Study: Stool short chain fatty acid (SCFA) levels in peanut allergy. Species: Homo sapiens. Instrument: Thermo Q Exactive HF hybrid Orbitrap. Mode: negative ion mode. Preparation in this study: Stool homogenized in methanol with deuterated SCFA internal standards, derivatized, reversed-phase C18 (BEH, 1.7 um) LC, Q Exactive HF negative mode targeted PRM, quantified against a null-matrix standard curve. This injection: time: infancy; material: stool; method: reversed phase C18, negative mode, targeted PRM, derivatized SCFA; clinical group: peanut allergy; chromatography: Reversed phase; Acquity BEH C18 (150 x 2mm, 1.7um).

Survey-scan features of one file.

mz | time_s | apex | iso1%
191.0708 | 536 | 7.3e3 | -
377.2185 | 536 | 5.4e3 | -
171.8312 | 536 | 9.9e3 | -
217.1634 | 537 | 7.3e3 | -
257.1758 | 537 | 6.7e3 | -
469.2267 | 537 | 1.2e4 | -
402.1985 | 537 | 6.2e3 | -
174.9966 | 537 | 1.3e4 | -
380.1367 | 538 | 2.4e4 | -
159.1018 | 538 | 1.6e4 | -
445.0853 | 538 | 9.5e3 | -
478.9802 | 538 | 7.6e3 | -
219.9229 | 538 | 6.8e3 | -
439.1412 | 538 | 6.8e3 | -
315.1444 | 538 | 6.8e3 | -
480.9780 | 538 | 5.9e3 | -
360.8581 | 538 | 5.6e3 | -
324.1727 | 538 | 2.2e4 | -
450.0770 | 538 | 1.7e4 | -
469.1092 | 538 | 1.1e4 | -
261.8924 | 538 | 1.0e4 | -
371.1174 | 538 | 1.0e4 | -
443.0962 | 538 | 7.6e3 | -
190.9040 | 538 | 5.9e3 | -
264.0627 | 538 | 1.9e4 | -
197.9226 | 538 | 1.8e4 | -
313.1118 | 538 | 1.8e4 | -
316.8875 | 538 | 6.2e3 | -
361.2024 | 538 | 5.8e3 | -
411.1851 | 539 | 1.4e4 | -
193.9261 | 539 | 6.1e3 | -
282.9537 | 539 | 5.8e3 | -
174.9145 | 539 | 1.2e4 | -
425.1620 | 539 | 1.1e4 | -
235.8620 | 539 | 8.2e3 | -
305.0985 | 539 | 8.2e3 | -
180.9297 | 539 | 7.0e3 | -
325.1482 | 539 | 5.5e3 | -
263.8895 | 539 | 6.5e3 | -
365.8893 | 540 | 5.5e3 | -
235.9907 | 540 | 9.3e3 | -
302.0915 | 540 | 7.8e3 | -
365.0032 | 540 | 5.9e3 | -
363.0057 | 540 | 9.5e3 | -
173.1176 | 540 | 8.0e3 | -
387.8759 | 540 | 7.4e3 | -
329.1107 | 541 | 1.7e4 | -
334.1024 | 541 | 1.5e4 | -
180.0296 | 541 | 7.3e3 | -
344.1446 | 541 | 1.4e4 | -
224.8827 | 541 | 5.7e3 | -
259.1552 | 541 | 7.8e3 | -
174.9142 | 541 | 1.2e4 | -
235.8615 | 541 | 8.7e3 | -
180.9293 | 541 | 7.2e3 | -
404.1215 | 542 | 2.0e4 | -
377.1025 | 542 | 1.2e4 | -
409.1134 | 542 | 7.4e3 | -
222.9108 | 542 | 5.4e3 | -
409.1306 | 543 | 1.3e4 | -
342.1464 | 543 | 2.2e4 | -
171.8311 | 543 | 7.7e3 | -
343.1389 | 543 | 6.4e3 | -
325.1482 | 543 | 5.9e3 | -
235.9907 | 544 | 9.0e3 | -
254.9056 | 544 | 6.3e3 | -
311.0961 | 544 | 2.4e4 | -
487.2376 | 544 | 1.3e4 | -
165.8936 | 544 | 9.9e3 | -
328.1307 | 544 | 5.6e3 | -
204.9562 | 545 | 5.8e3 | -
190.9466 | 545 | 9.5e3 | -
165.0549 | 545 | 5.7e3 | -
356.1622 | 546 | 5.6e3 | -
425.1620 | 546 | 9.2e3 | -
330.8993 | 546 | 1.4e4 | -
174.9140 | 546 | 1.4e4 | -
166.0137 | 546 | 6.8e3 | -
402.1252 | 547 | 8.0e3 | -
266.9101 | 547 | 5.6e3 | -
365.8893 | 547 | 6.2e3 | -
353.2007 | 547 | 6.0e3 | -
344.9792 | 547 | 8.7e3 | -
171.8312 | 547 | 7.0e3 | -
464.1174 | 547 | 6.1e3 | -
437.0986 | 547 | 5.9e3 | -
493.2246 | 548 | 5.7e3 | -
470.1433 | 548 | 1.0e4 | -
407.2806 | 548 | 7.3e3 | -
225.9154 | 548 | 6.5e3 | -
351.9011 | 548 | 5.8e3 | -
184.8952 | 548 | 5.6e3 | -
316.8970 | 548 | 5.5e3 | -
453.2863 | 548 | 2.1e4 | 30
417.1169 | 548 | 1.2e4 | -
411.8939 | 548 | 6.0e3 | -
235.9945 | 548 | 5.9e3 | -
342.0513 | 549 | 1.0e4 | -
344.0491 | 549 | 8.8e3 | -
246.1576 | 549 | 6.9e3 | -
391.8971 | 549 | 6.7e3 | -
307.1501 | 549 | 5.7e3 | -
280.1311 | 549 | 5.5e3 | -
243.1478 | 550 | 7.4e3 | -
386.8626 | 550 | 6.3e3 | -
312.1359 | 550 | 1.5e4 | -
261.0630 | 550 | 1.1e4 | -
392.8699 | 550 | 5.5e3 | -
324.1759 | 551 | 2.4e4 | -
318.8751 | 551 | 9.3e3 | -
315.1443 | 551 | 7.5e3 | -
166.9258 | 551 | 6.6e3 | -
479.0728 | 551 | 1.0e4 | -
396.8914 | 551 | 1.7e4 | -
411.1852 | 551 | 9.7e3 | -
193.9261 | 551 | 6.1e3 | -
327.1803 | 551 | 1.4e4 | -
151.0391 | 552 | 2.1e4 | -
285.1168 | 552 | 1.2e4 | -
340.2034 | 552 | 1.1e4 | -
309.8566 | 552 | 9.9e3 | -
415.1377 | 552 | 8.1e3 | -
321.1570 | 552 | 3.0e4 | 20
288.9005 | 552 | 6.1e3 | -
240.9108 | 552 | 5.6e3 | -
309.8702 | 552 | 5.5e3 | -
336.9902 | 552 | 9.0e3 | -
354.0402 | 552 | 6.5e3 | -
338.0296 | 552 | 6.0e3 | -
350.0971 | 553 | 1.1e4 | -
325.8623 | 553 | 1.0e4 | -
381.0270 | 553 | 7.9e3 | -
304.0916 | 553 | 2.6e4 | -
282.1096 | 553 | 2.4e4 | -
470.1434 | 553 | 1.4e4 | -
334.0030 | 553 | 9.1e3 | -
334.0813 | 553 | 7.8e3 | -
255.1238 | 553 | 7.3e3 | -
449.0143 | 553 | 1.3e4 | -
180.9229 | 553 | 6.3e3 | -
336.0006 | 553 | 6.1e3 | -
387.1148 | 553 | 5.8e3 | -
352.8538 | 554 | 2.8e4 | -
487.2376 | 554 | 1.5e4 | -
339.1272 | 554 | 1.2e4 | -
242.8748 | 554 | 1.2e4 | -
154.9896 | 554 | 1.0e4 | -
152.0343 | 554 | 8.5e3 | -
234.1579 | 554 | 6.8e3 | -
243.9560 | 554 | 6.3e3 | -
430.9286 | 554 | 5.6e3 | -
262.9118 | 554 | 2.9e4 | -
355.1223 | 554 | 2.2e4 | -
301.9184 | 554 | 1.5e4 | -
196.9434 | 554 | 1.1e4 | -
482.2723 | 555 | 1.9e4 | -
228.9026 | 555 | 1.6e4 | -
320.8910 | 555 | 1.5e4 | -
439.1409 | 555 | 1.3e4 | -
218.9700 | 555 | 1.0e4 | -
224.9989 | 555 | 1.6e4 | -
174.9139 | 555 | 1.7e4 | -
201.9056 | 555 | 1.6e4 | -
165.0185 | 555 | 1.6e4 | -
443.8656 | 555 | 1.9e4 | -
227.9666 | 555 | 1.7e4 | -
337.0572 | 556 | 2.9e4 | -
222.0883 | 556 | 2.0e4 | -
381.1356 | 557 | 3.2e4 | -
284.1314 | 557 | 2.3e4 | -
185.9154 | 557 | 2.1e4 | -
198.9221 | 557 | 1.7e4 | -
415.0734 | 557 | 3.1e4 | -
317.9514 | 557 | 2.1e4 | -
283.2191 | 557 | 1.9e4 | -
389.0772 | 557 | 2.9e4 | -
353.0880 | 557 | 2.9e4 | -
254.9260 | 557 | 2.7e4 | -
208.9316 | 557 | 2.6e4 | -
325.0867 | 557 | 2.4e4 | -
322.9138 | 557 | 1.8e4 | -
343.0541 | 558 | 3.2e4 | -
457.0646 | 558 | 3.1e4 | -
333.1767 | 558 | 2.9e4 | -
343.0427 | 558 | 2.7e4 | -
420.0679 | 558 | 2.5e4 | -
448.0419 | 558 | 2.4e4 | -
246.9649 | 558 | 2.2e4 | -
377.2394 | 558 | 2.1e4 | -
375.1188 | 558 | 1.9e4 | -
174.9965 | 558 | 1.7e4 | -
226.1102 | 558 | 1.6e4 | -
326.9041 | 558 | 2.7e4 | -
257.9190 | 558 | 2.0e4 | -
241.1356 | 559 | 2.7e4 | -
443.8655 | 559 | 2.3e4 | -
172.0971 | 559 | 1.7e4 | -
330.8993 | 559 | 1.5e4 | -
182.8993 | 559 | 1.4e4 | -
220.9126 | 559 | 1.4e4 | -
